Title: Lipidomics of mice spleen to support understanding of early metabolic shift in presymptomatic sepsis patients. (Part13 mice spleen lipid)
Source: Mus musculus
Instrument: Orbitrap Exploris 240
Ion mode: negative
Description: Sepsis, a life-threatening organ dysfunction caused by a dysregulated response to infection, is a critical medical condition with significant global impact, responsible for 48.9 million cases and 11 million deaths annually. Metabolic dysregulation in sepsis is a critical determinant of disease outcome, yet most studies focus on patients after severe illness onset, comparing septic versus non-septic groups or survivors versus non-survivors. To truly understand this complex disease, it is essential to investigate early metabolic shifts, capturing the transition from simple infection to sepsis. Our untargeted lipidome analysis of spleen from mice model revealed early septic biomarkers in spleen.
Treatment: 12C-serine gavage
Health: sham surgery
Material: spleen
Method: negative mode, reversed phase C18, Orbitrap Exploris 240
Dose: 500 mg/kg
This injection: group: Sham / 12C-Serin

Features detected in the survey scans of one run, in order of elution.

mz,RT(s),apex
879.078,225,3.7e5
201.071,225,3.6e5
754.178,225,3.6e5
797.165,225,3.2e5
867.127,225,3.1e5
841.071,225,3.0e5
798.166,225,2.7e5
766.154,225,2.3e5
888.051,225,2.0e5
227.492,225,1.9e5
837.050,225,1.4e5
365.884,225,1.3e5
831.044,226,5.5e5
357.014,226,4.7e5
763.157,226,3.2e5
773.069,226,2.4e5
449.062,226,2.1e5
294.885,226,2.0e5
447.064,227,8.0e5
847.011,227,6.1e5
850.123,227,3.0e5
815.030,227,3.0e5
872.045,227,2.4e5
805.138,227,2.2e5
1346.244,227,2.0e5
826.100,227,1.8e5
445.085,227,1.8e5
775.142,227,1.6e5
443.247,227,8.1e5
849.008,227,3.7e5
816.070,227,3.6e5
645.130,227,3.5e5
815.152,227,2.1e5
1182.336,227,1.6e5
669.120,228,3.6e5
1348.243,228,2.0e5
767.486,228,1.8e5
910.093,228,1.3e5
754.075,229,5.8e5
734.018,229,5.6e5
